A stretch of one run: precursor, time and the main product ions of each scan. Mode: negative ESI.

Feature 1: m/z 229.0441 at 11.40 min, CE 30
68.9946: 27%, 112.9845: 100%, 196.9155: 50%

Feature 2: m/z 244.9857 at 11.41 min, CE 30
118.9231: 30%, 180.9888: 100%

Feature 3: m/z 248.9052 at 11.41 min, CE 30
248.9425: 1%, 248.9494: 1%, 248.9734: 100%, 248.9972: 1%, 249.0037: 1%

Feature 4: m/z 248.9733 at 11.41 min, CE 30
248.9429: 1%, 248.9734: 100%, 249.0455: 1%

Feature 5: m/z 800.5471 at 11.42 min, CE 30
68.9895: 9%, 68.9914: 11%, 82.0304: 8%, 253.2174: 46%, 279.2332: 100%, 344.1483: 9%, 351.3455: 9%, 392.2323: 10%, 612.7299: 10%, 683.7169: 9%, 705.4612: 10%, 730.1534: 9%

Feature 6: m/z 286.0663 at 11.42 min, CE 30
68.9945: 20%, 106.9849: 7%, 112.9845: 100%, 183.9123: 6%, 217.9796: 4%

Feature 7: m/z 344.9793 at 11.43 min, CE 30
65.0972: 12%, 85.0578: 14%, 112.9844: 23%, 132.1725: 11%, 166.8949: 11%, 238.0965: 12%, 280.9830: 100%, 324.9971: 13%, 327.7828: 11%

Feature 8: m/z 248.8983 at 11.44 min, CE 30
248.9016: 1%, 248.9435: 1%, 248.9734: 100%, 249.0045: 1%

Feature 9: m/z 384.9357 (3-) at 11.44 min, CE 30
84.4241: 9%, 97.2332: 8%, 104.2795: 8%, 112.5731: 10%, 112.9845: 99%, 118.4048: 8%, 152.9774: 45%, 154.9729: 42%, 155.3075: 10%, 159.6434: 8%, 161.8765: 8%, 180.9717: 11%, 182.9831: 8%, 195.6815: 9%, 222.1851: 39%, 248.9602: 38%, 248.9733: 100%, 296.6377: 9%, 827.6822: 9%, 921.3575: 10%, 1067.0072: 11%

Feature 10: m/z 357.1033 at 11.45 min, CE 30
68.9945: 25%, 112.9845: 100%

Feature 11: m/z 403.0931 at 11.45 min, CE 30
100.9325: 59%, 115.9196: 100%, 158.9747: 63%, 221.9836: 5%, 221.9969: 17%

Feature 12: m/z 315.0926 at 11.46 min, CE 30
68.9945: 22%, 112.9845: 100%, 223.0747: 7%

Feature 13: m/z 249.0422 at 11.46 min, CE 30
248.9432: 1%, 248.9496: 1%, 248.9734: 100%, 249.0044: 1%

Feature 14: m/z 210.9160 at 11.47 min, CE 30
112.9846: 11%, 116.9287: 100%, 210.9163: 71%

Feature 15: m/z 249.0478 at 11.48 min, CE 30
248.9431: 1%, 248.9492: 1%, 248.9734: 100%, 249.0043: 1%, 249.0464: 1%

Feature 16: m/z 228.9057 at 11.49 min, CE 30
68.9945: 28%, 112.9845: 100%, 196.9156: 50%, 228.9057: 26%

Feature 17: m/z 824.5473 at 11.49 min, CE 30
130.1158: 24%, 186.1231: 23%, 212.0631: 22%, 225.1267: 31%, 255.2329: 100%, 257.2280: 27%, 284.2977: 24%, 301.2173: 75%, 416.9650: 24%, 484.7111: 25%, 589.3097: 25%

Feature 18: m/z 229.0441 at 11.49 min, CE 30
68.9945: 29%, 112.9845: 100%, 196.9155: 48%

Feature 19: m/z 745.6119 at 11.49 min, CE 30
65.9033: 77%, 263.9901: 84%, 285.0218: 75%, 339.3445: 84%, 445.8680: 100%, 535.4218: 77%, 691.8903: 83%

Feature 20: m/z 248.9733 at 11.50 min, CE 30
248.8987: 1%, 248.9436: 1%, 248.9735: 100%, 249.0045: 1%

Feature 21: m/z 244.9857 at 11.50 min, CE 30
118.9231: 30%, 180.9888: 100%

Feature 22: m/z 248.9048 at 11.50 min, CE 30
62.2425: 100%

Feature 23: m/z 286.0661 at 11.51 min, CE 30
68.9945: 23%, 112.9844: 100%, 183.9124: 9%, 217.9788: 4%, 221.7827: 20%

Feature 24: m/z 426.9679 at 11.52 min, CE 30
70.9221: 22%, 80.9640: 89%, 112.9843: 39%, 116.9282: 19%, 204.2195: 18%, 221.7702: 81%, 221.7844: 30%, 318.7594: 18%, 406.9619: 100%, 426.9672: 88%

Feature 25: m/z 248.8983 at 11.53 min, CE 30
248.9012: 1%, 248.9496: 1%, 248.9734: 100%, 249.0042: 1%

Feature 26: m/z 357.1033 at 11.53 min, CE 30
68.9945: 23%, 112.9845: 100%

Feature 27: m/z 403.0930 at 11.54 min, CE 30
100.9325: 68%, 112.9847: 4%, 115.9196: 100%, 158.9747: 70%, 221.9985: 6%

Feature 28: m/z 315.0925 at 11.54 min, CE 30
68.9945: 23%, 112.9845: 100%, 223.1373: 5%

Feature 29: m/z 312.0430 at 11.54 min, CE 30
68.9945: 16%, 85.0016: 4%, 112.9845: 100%, 162.9586: 5%, 196.8737: 4%, 223.1213: 13%, 223.1358: 5%, 229.8220: 4%, 257.8231: 4%, 303.2110: 5%

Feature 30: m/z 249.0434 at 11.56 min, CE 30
154.9730: 100%

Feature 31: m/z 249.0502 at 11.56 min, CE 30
248.9432: 1%, 248.9734: 100%, 249.0043: 1%

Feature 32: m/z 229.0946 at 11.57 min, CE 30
68.9945: 28%, 112.9845: 100%, 196.9155: 42%

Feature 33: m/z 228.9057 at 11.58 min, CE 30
68.9945: 28%, 112.9845: 100%, 196.9155: 46%, 228.9056: 27%

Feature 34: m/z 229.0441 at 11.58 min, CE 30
68.9945: 28%, 112.9845: 100%, 196.9156: 47%

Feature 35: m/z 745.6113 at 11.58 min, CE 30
60.9205: 100%, 309.2701: 89%, 425.3906: 77%, 496.4146: 93%, 538.9368: 73%

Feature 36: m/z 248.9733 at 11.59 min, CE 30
248.9426: 1%, 248.9734: 100%, 249.0039: 1%, 249.0448: 1%

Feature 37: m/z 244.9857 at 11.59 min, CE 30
118.9232: 28%, 180.9889: 100%

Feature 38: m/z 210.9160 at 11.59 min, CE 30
112.9845: 9%, 116.9287: 100%, 210.9161: 63%

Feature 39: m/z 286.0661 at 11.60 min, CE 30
68.9945: 18%, 106.9852: 5%, 112.9845: 100%, 183.9127: 8%, 217.9793: 8%

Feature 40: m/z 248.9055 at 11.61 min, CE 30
154.9731: 100%

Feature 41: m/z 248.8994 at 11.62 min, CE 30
248.9434: 1%, 248.9493: 1%, 248.9734: 100%, 249.0045: 1%, 249.0455: 1%

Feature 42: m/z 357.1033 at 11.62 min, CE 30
68.9945: 22%, 112.9845: 100%

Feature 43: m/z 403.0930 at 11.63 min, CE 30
100.9325: 58%, 102.1081: 4%, 115.9197: 100%, 158.9748: 62%, 222.0013: 4%

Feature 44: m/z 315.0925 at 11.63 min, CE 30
68.9945: 24%, 112.9845: 100%, 223.0729: 7%

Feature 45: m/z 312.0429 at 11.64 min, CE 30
68.9946: 22%, 90.8595: 5%, 102.1235: 5%, 112.9844: 100%, 223.1172: 9%, 223.1308: 9%, 225.1164: 6%, 244.2522: 4%, 300.3665: 5%

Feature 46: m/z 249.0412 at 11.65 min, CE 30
248.9426: 1%, 248.9494: 1%, 248.9735: 100%, 248.9971: 1%, 249.0037: 1%, 249.0463: 1%

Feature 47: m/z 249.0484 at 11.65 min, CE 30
248.9015: 1%, 248.9431: 1%, 248.9735: 100%, 248.9973: 1%, 249.0042: 1%

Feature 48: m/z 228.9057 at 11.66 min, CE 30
68.9945: 27%, 112.9845: 100%, 196.9156: 47%, 228.9057: 27%

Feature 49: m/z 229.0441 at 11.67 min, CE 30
68.9945: 27%, 112.9845: 100%, 196.9155: 47%

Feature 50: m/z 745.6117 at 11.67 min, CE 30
157.8419: 78%, 225.1169: 100%, 234.2695: 97%, 240.7813: 86%, 526.0169: 90%

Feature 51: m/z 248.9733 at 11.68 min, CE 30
248.9017: 1%, 248.9433: 1%, 248.9734: 100%, 249.0043: 1%

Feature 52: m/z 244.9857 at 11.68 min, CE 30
118.9231: 29%, 180.9888: 100%

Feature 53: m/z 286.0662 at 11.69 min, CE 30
68.9945: 27%, 106.9852: 5%, 112.9846: 100%, 183.9124: 9%, 217.9794: 6%

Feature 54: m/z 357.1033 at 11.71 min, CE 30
68.9946: 22%, 112.9846: 100%

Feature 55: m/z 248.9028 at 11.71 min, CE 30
248.8986: 1%, 248.9432: 1%, 248.9494: 1%, 248.9733: 100%, 248.9971: 1%, 249.0043: 1%

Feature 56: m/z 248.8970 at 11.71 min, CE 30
154.9729: 100%

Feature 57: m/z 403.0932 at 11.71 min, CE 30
66.9675: 4%, 75.9180: 4%, 100.9325: 80%, 115.9196: 100%, 158.9748: 62%, 221.9834: 8%, 221.9985: 16%

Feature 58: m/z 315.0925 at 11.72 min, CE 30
68.9945: 21%, 112.9845: 100%, 223.0706: 7%

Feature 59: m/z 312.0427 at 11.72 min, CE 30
68.9946: 12%, 112.9845: 100%, 223.1152: 6%, 223.1285: 7%

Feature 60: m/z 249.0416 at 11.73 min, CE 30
248.8981: 1%, 248.9432: 1%, 248.9734: 100%, 249.0044: 1%

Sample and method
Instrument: Thermo Q Exactive HF-X Orbitrap
Run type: pooled QC
Method: reversed phase C30, polarity switching
Run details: material: Blood (plasma); chromatography: Reversed phase; Thermo Accucore C30 (150 x 2.1 mm, 2.6 µm); sec fraction: QC Pool; sample source: Plasma VLDL Fraction
Title: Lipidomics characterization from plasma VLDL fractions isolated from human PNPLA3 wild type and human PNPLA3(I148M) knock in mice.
